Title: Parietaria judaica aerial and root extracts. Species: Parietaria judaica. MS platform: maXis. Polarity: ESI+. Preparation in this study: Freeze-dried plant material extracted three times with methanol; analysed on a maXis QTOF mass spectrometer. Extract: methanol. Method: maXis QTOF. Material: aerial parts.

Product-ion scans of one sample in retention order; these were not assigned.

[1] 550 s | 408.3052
{250.1779, 999}|{406.3293, 644}|{135.0022, 504}|{360.3244, 462}|{236.1624, 404}|{164.1040, 258}|{266.1722, 208}|{150.0882, 203}|{165.0185, 185}|{221.1743, 166}|{251.1811, 164}|{206.1507, 159}|{178.1201, 151}|{339.1591, 151}|{216.9221, 141}|{184.8895, 139}|{405.1725, 116}|{362.3003, 87}|{122.0561, 85}|{108.0410, 84}|{136.0730, 84}|{361.3284, 83}|{270.9762, 82}|{222.1793, 81}|{248.1603, 71}|{192.1366, 66}|{158.9653, 63}|{220.1676, 60}|{237.1641, 60}|{180.1003, 59}|{206.1144, 57}|{152.0693, 56}|{252.8762, 56}|{133.0860, 54}|{226.9490, 51}|{166.0844, 50}

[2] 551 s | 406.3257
{406.3300, 999}|{360.3241, 670}|{250.1781, 254}|{361.3280, 211}|{135.0026, 144}|{236.1624, 91}|{184.8889, 86}|{266.1717, 64}|{339.1571, 59}|{164.1040, 55}|{150.0892, 45}|{178.1197, 43}|{220.1684, 36}|{251.1821, 35}|{165.0173, 32}|{270.9781, 30}|{191.1414, 27}|{132.9873, 26}|{221.1753, 26}|{237.1640, 25}|{362.3322, 24}|{267.0982, 23}|{192.1368, 22}|{248.1642, 22}|{340.1624, 21}|{136.0729, 20}|{206.1503, 20}|{122.0566, 17}|{268.8516, 17}|{166.0853, 15}|{252.8773, 14}|{105.0695, 14}

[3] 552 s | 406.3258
{406.3297, 999}|{360.3244, 598}|{361.3272, 159}|{135.0030, 116}|{250.1781, 54}|{236.1616, 47}|{184.8890, 39}|{362.3316, 21}|{220.1661, 21}|{339.1598, 19}|{178.1209, 18}|{164.1061, 17}|{267.0979, 17}|{206.1533, 16}|{266.1736, 16}|{132.9859, 15}|{136.0711, 13}|{252.8779, 13}|{270.9766, 12}

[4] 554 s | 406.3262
{406.3298, 999}|{360.3241, 616}|{361.3283, 162}|{135.0025, 63}|{184.8891, 30}|{362.3311, 26}|{132.9860, 25}|{128.9536, 15}|{206.1499, 13}

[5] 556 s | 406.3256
{406.3295, 999}|{360.3239, 684}|{361.3279, 122}|{135.0029, 73}|{132.9869, 31}|{339.1589, 30}|{250.1781, 30}|{184.8879, 22}|{269.8661, 18}|{236.1624, 15}

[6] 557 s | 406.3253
{406.3292, 999}|{360.3230, 599}|{361.3266, 156}|{135.0027, 111}|{132.9857, 30}|{267.0981, 25}|{184.8888, 25}|{362.3276, 23}|{339.1592, 22}|{269.8646, 21}|{158.9636, 18}|{270.9753, 17}|{250.1763, 16}|{129.9859, 15}

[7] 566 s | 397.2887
{397.2929, 999}|{135.0021, 43}|{107.9657, 26}|{158.9634, 25}|{394.2563, 20}|{184.8884, 18}|{226.9514, 16}|{357.1457, 16}|{123.9405, 14}|{163.1124, 12}|{132.9873, 12}|{348.2477, 11}|{291.0448, 10}|{395.2575, 10}|{128.9523, 10}|{336.8914, 9}|{302.2450, 8}|{144.9255, 8}|{292.8600, 8}|{139.0764, 8}|{395.2403, 8}|{290.8638, 7}|{242.8489, 7}|{138.9029, 7}|{243.9412, 7}|{110.0684, 7}|{175.9556, 6}|{117.0708, 6}|{264.9280, 6}|{216.9230, 6}|{314.2885, 6}|{326.1570, 6}|{125.9386, 6}|{245.1771, 6}|{205.0476, 6}|{124.8951, 5}

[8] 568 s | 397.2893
{397.2925, 999}|{135.0023, 90}|{107.9650, 42}|{348.2498, 42}|{158.9634, 33}|{123.9404, 30}|{128.9535, 25}|{175.9554, 24}|{145.1003, 22}|{226.9509, 21}|{357.1474, 21}|{219.1768, 20}|{184.8902, 19}|{142.9382, 17}|{365.2502, 17}|{161.1332, 15}|{192.9419, 15}|{190.9080, 15}|{395.2585, 15}|{144.0627, 15}|{131.0846, 14}|{185.8897, 14}|{394.2557, 14}|{106.9489, 13}|{242.8493, 13}|{395.2935, 13}|{395.2394, 13}|{269.9667, 12}|{313.1660, 12}|{138.1255, 12}|{171.0589, 12}|{351.3312, 12}|{207.9452, 11}|{281.8904, 11}|{295.2053, 11}|{109.1003, 11}

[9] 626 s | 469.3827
{469.3866, 999}|{265.9626, 106}|{129.9865, 58}|{226.9511, 41}|{158.9638, 39}|{128.9530, 37}|{135.0020, 27}|{197.9741, 19}|{268.9639, 18}|{200.9522, 17}|{267.0976, 15}|{403.0725, 15}|{132.9868, 12}|{268.8492, 11}|{198.9934, 11}|{283.1771, 10}|{264.9319, 8}|{252.8764, 7}|{465.3585, 7}|{140.0673, 7}|{227.9584, 7}|{466.5370, 7}|{467.3125, 7}|{335.0819, 6}|{198.9557, 6}|{243.9462, 6}|{297.0751, 6}|{216.9220, 6}|{307.0866, 6}|{105.0673, 6}|{244.9216, 6}|{245.9441, 5}|{107.9688, 5}|{467.3548, 5}|{402.0535, 5}

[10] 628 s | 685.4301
{685.4354, 999}|{158.9639, 199}|{226.9514, 188}|{362.9252, 75}|{681.0129, 56}|{135.0020, 46}|{216.9230, 41}|{410.8564, 33}|{681.5150, 32}|{420.8854, 30}|{128.9528, 28}|{412.8541, 26}|{352.8968, 25}|{242.9242, 24}|{430.9116, 23}|{664.4565, 21}|{680.5110, 20}|{498.9028, 17}|{478.8438, 16}|{132.9866, 15}|{320.8634, 14}|{566.8907, 14}|{682.0099, 13}|{440.2086, 13}|{265.9633, 13}|{243.9396, 13}|{106.9492, 13}|{107.9650, 13}|{294.9393, 13}|{384.1452, 12}|{211.0349, 12}|{651.8630, 12}|{270.9782, 12}|{174.9373, 11}|{252.8789, 11}|{218.9222, 11}

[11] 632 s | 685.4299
{685.4354, 999}|{226.9517, 146}|{158.9637, 138}|{362.9261, 46}|{681.0151, 40}|{681.5117, 36}|{664.4556, 33}|{430.9134, 30}|{412.8540, 28}|{420.8842, 28}|{680.5103, 28}|{410.8553, 27}|{135.0022, 26}|{216.9232, 23}|{352.8988, 20}|{243.9416, 18}|{128.9534, 16}|{242.9265, 16}|{227.9551, 15}|{120.9865, 15}|{107.9663, 14}|{270.9790, 14}|{342.8684, 12}|{663.4554, 12}|{129.9874, 11}|{478.8419, 11}|{440.2025, 11}|{439.2050, 9}|{447.9050, 9}|{682.0123, 9}|{174.9371, 9}|{184.8878, 9}|{682.1273, 9}|{422.8810, 9}|{218.9193, 8}|{117.0898, 8}

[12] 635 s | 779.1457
{779.1511, 999}|{226.9517, 412}|{158.9637, 191}|{362.9268, 59}|{216.9230, 54}|{135.0033, 54}|{430.9146, 54}|{242.9263, 50}|{106.9494, 47}|{107.9665, 42}|{420.8847, 36}|{243.9425, 33}|{218.9193, 32}|{437.8752, 31}|{702.8649, 31}|{352.8969, 31}|{573.8502, 29}|{162.9971, 29}|{447.9049, 25}|{566.8892, 23}|{436.8578, 23}|{232.8977, 23}|{719.8518, 23}|{634.8777, 22}|{379.9146, 21}|{505.8601, 20}|{575.8481, 19}|{294.9407, 19}|{129.9879, 19}|{96.9201, 19}|{174.9387, 18}|{515.8912, 18}|{504.8486, 17}|{488.8726, 17}|{498.9009, 16}|{378.9022, 15}

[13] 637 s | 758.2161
{226.9516, 999}|{758.2209, 916}|{158.9635, 878}|{281.0510, 583}|{420.8847, 543}|{299.0622, 426}|{503.1078, 422}|{216.9230, 398}|{429.0885, 356}|{488.8716, 325}|{430.9146, 301}|{556.8605, 290}|{149.0445, 282}|{362.9264, 258}|{504.1085, 229}|{352.8975, 228}|{624.8461, 181}|{355.0709, 181}|{135.0027, 152}|{147.0654, 150}|{430.0881, 146}|{341.0186, 133}|{505.1058, 128}|{324.9864, 124}|{359.0291, 120}|{326.9663, 113}|{225.0421, 112}|{300.0621, 104}|{283.0503, 101}|{754.0616, 101}|{344.9767, 97}|{753.5607, 97}|{282.0528, 92}|{354.8943, 92}|{498.9012, 90}|{431.0877, 85}

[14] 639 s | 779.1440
{779.1514, 999}|{226.9516, 286}|{158.9639, 199}|{362.9273, 57}|{430.9155, 45}|{216.9236, 38}|{437.8748, 36}|{135.0025, 35}|{242.9256, 34}|{447.9040, 32}|{174.9369, 32}|{573.8495, 28}|{420.8859, 26}|{436.8589, 26}|{107.9661, 25}|{218.9206, 22}|{243.9425, 21}|{106.9495, 21}|{488.8714, 18}|{515.8921, 17}|{505.8623, 17}|{162.9970, 16}|{498.8992, 16}|{572.8362, 16}|{641.8375, 15}|{294.9381, 15}|{422.8808, 14}|{702.8618, 14}|{270.9789, 14}|{352.8987, 13}|{566.8877, 13}|{634.8732, 13}|{129.9871, 13}|{446.8891, 12}|{369.8871, 12}|{719.8568, 12}

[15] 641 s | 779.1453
{779.1507, 999}|{226.9518, 299}|{158.9637, 219}|{362.9263, 70}|{430.9158, 59}|{216.9236, 55}|{437.8753, 43}|{242.9254, 37}|{107.9665, 35}|{447.9049, 30}|{174.9377, 28}|{573.8489, 25}|{420.8866, 23}|{352.8965, 22}|{135.0031, 22}|{436.8575, 22}|{270.9767, 21}|{566.8894, 21}|{243.9413, 20}|{422.8824, 20}|{498.8997, 19}|{106.9490, 18}|{505.8635, 18}|{572.8349, 17}|{504.8466, 17}|{515.8914, 16}|{162.9977, 14}|{227.9540, 13}|{775.5714, 13}|{368.8723, 13}|{96.9204, 12}|{294.9391, 12}|{446.8877, 12}|{431.9168, 11}|{175.9543, 11}|{719.8563, 11}

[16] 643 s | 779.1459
{779.1508, 999}|{226.9515, 427}|{158.9639, 359}|{216.9228, 105}|{242.9257, 79}|{107.9662, 74}|{162.9977, 69}|{447.9056, 66}|{430.9142, 60}|{174.9374, 50}|{437.8731, 49}|{135.0022, 47}|{505.8637, 43}|{362.9259, 42}|{106.9499, 42}|{420.8866, 37}|{436.8605, 37}|{352.8984, 34}|{573.8477, 34}|{96.9212, 33}|{378.9010, 32}|{572.8341, 31}|{502.9344, 30}|{368.8723, 26}|{227.9553, 25}|{498.9020, 25}|{702.8643, 25}|{243.9425, 24}|{218.9207, 23}|{129.9855, 23}|{507.8535, 22}|{439.8717, 20}|{770.8528, 20}|{431.9183, 20}|{624.8466, 20}|{446.8852, 20}

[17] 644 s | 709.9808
{709.9856, 999}|{158.9637, 918}|{226.9516, 735}|{362.9269, 218}|{430.9144, 198}|{107.9664, 165}|{106.9497, 164}|{216.9220, 161}|{242.9255, 161}|{352.8988, 151}|{437.8767, 151}|{162.9981, 136}|{420.8867, 118}|{706.1475, 113}|{554.3733, 112}|{379.9160, 97}|{135.0029, 95}|{436.8593, 95}|{174.9373, 87}|{706.4836, 86}|{641.4318, 85}|{243.9424, 83}|{447.9041, 82}|{129.9873, 82}|{434.9477, 79}|{439.8734, 79}|{298.9725, 78}|{438.2877, 77}|{583.3922, 74}|{117.0908, 74}|{679.4611, 74}|{175.9547, 73}|{707.4821, 72}|{467.3094, 71}|{583.8879, 71}|{641.9355, 71}

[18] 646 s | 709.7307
{709.7354, 999}|{226.9517, 518}|{158.9636, 459}|{437.8759, 120}|{706.4816, 107}|{706.1448, 97}|{430.9129, 96}|{216.9224, 90}|{362.9285, 90}|{242.9255, 67}|{243.9422, 64}|{106.9495, 61}|{107.9659, 61}|{436.8604, 60}|{420.8865, 55}|{298.9723, 54}|{135.0020, 50}|{706.8152, 44}|{447.9061, 43}|{368.8711, 40}|{162.9975, 40}|{467.3080, 39}|{554.3724, 38}|{583.3937, 38}|{352.8962, 38}|{583.8940, 38}|{573.8500, 38}|{525.3495, 37}|{409.2682, 36}|{174.9370, 35}|{294.9391, 34}|{351.2377, 33}|{707.4885, 33}|{670.9553, 33}|{446.8894, 32}|{670.4556, 31}

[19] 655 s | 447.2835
{447.2874, 999}|{226.9518, 284}|{242.9254, 171}|{243.9416, 157}|{158.9637, 125}|{107.9657, 84}|{174.9380, 55}|{128.9524, 53}|{106.9497, 49}|{443.3337, 33}|{264.9278, 18}|{227.9552, 14}|{444.3374, 14}|{175.9534, 12}|{244.9249, 12}|{135.0031, 10}|{108.9475, 9}|{175.0343, 8}|{245.0006, 8}|{390.2170, 7}|{310.9139, 6}|{445.3456, 6}|{445.3175, 6}|{245.0795, 6}

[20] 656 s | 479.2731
{295.1309, 999}|{479.2773, 961}|{296.1374, 727}|{226.9516, 352}|{216.9229, 349}|{135.0028, 331}|{158.9642, 269}|{270.9784, 263}|{451.2823, 172}|{149.0571, 132}|{207.1357, 115}|{413.2639, 108}|{297.1394, 100}|{313.1399, 91}|{475.2876, 73}|{476.4059, 63}|{452.2856, 56}|{477.3279, 55}|{206.8975, 54}|{448.2898, 54}|{423.2184, 52}|{461.4303, 50}|{120.9859, 49}|{462.4319, 49}|{345.2016, 48}|{254.9451, 47}|{271.9823, 47}|{150.0620, 44}|{206.1288, 41}|{294.9429, 41}|{477.2842, 41}|{298.1437, 39}|{174.9365, 37}|{368.9896, 36}|{395.2174, 36}|{327.2324, 36}

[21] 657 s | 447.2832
{447.2883, 999}|{226.9516, 603}|{242.9258, 324}|{243.9416, 246}|{158.9639, 195}|{107.9656, 172}|{174.9377, 113}|{106.9499, 75}|{128.9531, 62}|{175.9551, 46}|{443.3324, 46}|{175.0341, 32}|{244.9245, 30}|{227.9533, 25}|{264.9293, 22}|{444.3358, 21}|{445.2753, 21}|{244.9478, 14}|{445.3116, 13}|{294.9392, 13}|{241.0443, 12}|{445.3385, 12}

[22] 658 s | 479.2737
{296.1381, 999}|{479.2778, 913}|{135.0020, 902}|{295.1309, 822}|{216.9232, 778}|{226.9510, 719}|{270.9763, 546}|{218.9214, 411}|{158.9636, 333}|{297.1432, 213}|{106.9705, 193}|{461.4293, 193}|{149.0562, 189}|{271.9795, 181}|{207.1366, 178}|{475.3217, 178}|{477.3091, 160}|{451.2830, 153}|{452.2857, 149}|{118.9709, 143}|{107.9661, 138}|{345.2036, 117}|{211.0328, 101}|{344.8708, 100}|{106.9491, 98}|{254.9487, 91}|{477.2794, 91}|{275.0903, 84}|{352.8936, 83}|{462.4294, 83}|{206.1293, 80}|{340.1613, 80}|{299.1980, 78}|{202.9949, 75}|{270.0479, 75}|{242.9235, 74}

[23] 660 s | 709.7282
{709.7352, 999}|{226.9514, 454}|{158.9637, 437}|{430.9138, 125}|{362.9266, 96}|{162.9972, 86}|{242.9253, 83}|{106.9491, 79}|{437.8751, 70}|{706.1475, 58}|{706.4813, 56}|{135.0021, 52}|{96.9202, 49}|{706.8142, 43}|{436.8594, 39}|{216.9228, 39}|{218.9198, 37}|{525.3495, 37}|{117.0900, 36}|{352.8971, 35}|{298.9726, 35}|{566.8876, 33}|{107.9660, 33}|{446.8885, 33}|{612.4134, 32}|{174.9376, 31}|{695.2228, 31}|{243.9428, 30}|{294.9392, 30}|{128.9520, 29}|{434.9475, 29}|{583.3937, 28}|{439.8728, 28}|{115.0752, 26}|{447.9023, 26}|{583.8893, 25}

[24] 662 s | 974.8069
{226.9517, 999}|{702.8632, 269}|{158.9637, 258}|{362.9263, 216}|{566.8885, 205}|{430.9139, 202}|{770.8510, 197}|{634.8748, 128}|{838.8381, 112}|{498.9007, 76}|{294.9389, 48}|{227.9553, 36}|{703.8680, 34}|{242.9258, 29}|{906.8247, 27}|{635.8777, 23}|{420.8862, 23}

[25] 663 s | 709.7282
{709.7355, 999}|{226.9513, 451}|{158.9634, 217}|{242.9252, 68}|{362.9266, 64}|{216.9231, 55}|{430.9155, 54}|{706.4822, 52}|{447.9022, 48}|{243.9414, 43}|{437.8742, 41}|{106.9495, 39}|{706.1489, 37}|{566.8882, 34}|{162.9975, 32}|{420.8853, 32}|{352.8966, 27}|{554.3715, 27}|{702.8646, 27}|{432.9195, 27}|{436.8600, 27}|{129.9865, 26}|{706.8164, 26}|{707.4789, 25}|{446.8873, 25}|{496.3289, 25}|{641.4337, 25}|{135.0020, 23}|{107.9665, 22}|{573.8472, 22}|{612.4164, 22}|{438.2866, 21}|{378.9009, 21}|{670.4561, 20}|{174.9373, 20}|{218.9189, 19}
